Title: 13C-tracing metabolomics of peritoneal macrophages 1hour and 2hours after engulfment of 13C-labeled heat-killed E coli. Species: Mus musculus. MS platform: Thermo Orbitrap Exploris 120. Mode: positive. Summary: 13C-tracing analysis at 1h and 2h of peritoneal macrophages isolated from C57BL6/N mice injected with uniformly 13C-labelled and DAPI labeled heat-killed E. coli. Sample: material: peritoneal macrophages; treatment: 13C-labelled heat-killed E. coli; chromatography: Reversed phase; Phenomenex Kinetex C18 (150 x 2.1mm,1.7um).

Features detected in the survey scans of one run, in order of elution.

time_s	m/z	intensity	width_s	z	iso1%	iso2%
150	480.157	7.1e4	2	-	-	-
150	154.117	5.8e4	3	-	-	-
150	127.106	5.6e4	5	-	-	-
150	487.834	1.1e5	2	-	-	-
150	445.120	6.8e4	2	-	-	-
150	626.920	5.6e4	6	2	77	-
150	834.655	5.0e4	30	-	-	-
151	485.356	1.4e5	2	-	-	-
151	486.295	1.1e5	4	-	-	-
151	283.224	1.1e5	2	-	-	-
151	604.907	9.6e4	3	2	46	-
151	624.443	9.5e4	4	2	75	-
151	860.668	6.0e4	4	-	-	-
151	580.416	1.5e5	3	2	54	-
151	112.520	1.4e5	6	-	-	-
151	602.430	1.0e5	4	-	-	-
151	582.894	8.8e4	4	2	62	-
151	771.575	7.3e4	25	-	-	-
151	463.343	1.5e5	2	-	-	-
151	465.820	1.4e5	2	2	50	-
151	309.326	7.2e4	11	-	-	-
151	361.177	7.0e4	1	-	-	-
151	84.064	5.1e4	2	-	-	-
151	123.079	4.1e5	2	-	-	-
151	152.082	8.3e4	5	-	-	-
151	165.077	7.6e4	16	-	-	-
151	134.071	6.1e4	4	-	-	-
151	121.064	5.4e4	4	-	-	-
151	124.051	4.8e4	2	-	-	-
152	443.807	1.4e5	2	2	62	-
152	441.330	1.1e5	2	2	58	-
152	602.931	8.3e4	3	-	-	-
152	561.383	7.5e4	3	-	-	-
152	378.321	1.9e5	1	-	-	-
152	558.403	1.5e5	6	2	64	-
152	820.600	6.3e4	2	-	-	-
152	727.572	6.0e4	12	-	-	-
152	536.390	1.7e5	3	2	53	-
152	112.520	1.4e5	2	-	-	-
152	816.641	8.2e4	4	1	59	-
152	421.794	7.7e4	1	-	-	-
153	754.538	1.8e5	19	-	-	-
153	538.868	1.2e5	3	2	67	-
153	836.670	6.6e4	26	-	-	-
153	517.356	6.5e4	3	-	-	-
153	560.881	1.1e5	4	-	-	-
153	544.338	6.5e4	6	-	-	-
153	362.926	6.5e4	18	-	-	-
153	494.842	1.1e5	5	2	52	-
153	705.591	1.7e5	19	-	-	-
153	516.855	1.2e5	7	-	-	-
153	110.522	1.1e5	3	-	-	-
154	732.555	2.8e5	36	-	-	-
154	522.356	2.2e5	4	1	35	-
154	514.377	1.7e5	4	2	54	-
154	737.503	7.0e4	2	-	-	-
154	473.330	5.0e4	4	-	-	-
154	492.364	1.6e5	7	2	55	-
154	254.248	6.2e4	4	-	-	-
154	688.521	3.1e5	2	1	38	-
154	99.092	2.7e5	4	-	-	-
154	576.466	1.5e5	5	1	40	-
154	693.477	1.2e5	1	-	-	-
154	84.064	6.9e4	2	-	-	-
154	130.134	6.1e4	16	-	-	-
154	819.608	5.3e4	19	-	-	-
154	117.066	5.0e4	6	-	-	-
154	470.351	1.1e5	4	-	-	-
155	644.495	4.5e5	2	1	29	-
155	531.408	3.0e5	6	1	35	-
155	202.135	2.5e5	2	-	-	-
155	649.450	1.3e5	1	-	-	-
155	429.261	1.0e5	2	-	-	-
155	764.523	7.7e4	11	-	-	-
155	792.552	7.1e4	21	-	-	-
155	553.390	6.5e5	6	1	31	-
155	472.828	9.7e4	3	-	-	-
155	755.541	9.3e4	19	-	-	-
155	727.572	6.1e4	11	-	-	-
155	600.469	6.5e5	2	1	29	-
155	163.098	5.0e5	4	-	-	-
155	605.424	1.8e5	2	1	33	-
155	135.079	6.4e4	3	-	-	-
156	128.118	9.8e5	7	-	-	-
156	110.071	9.5e5	4	-	-	-
156	87.092	9.4e5	5	-	-	-
156	126.103	8.6e5	5	1	6	-
156	97.076	8.3e5	5	-	-	-
156	101.071	6.8e5	4	-	-	-
156	153.114	6.3e5	4	1	6	-
156	167.129	4.2e5	4	-	-	-
156	122.071	3.9e5	4	-	-	-
156	165.113	3.9e5	4	-	-	-
156	151.098	3.8e5	4	-	-	-
156	155.129	3.0e5	4	-	-	-
156	138.103	2.8e5	7	-	-	-
156	149.082	2.6e5	4	-	-	-
156	169.145	2.4e5	4	-	-	-
156	194.140	2.4e5	4	-	-	-
156	179.129	2.0e5	4	-	-	-
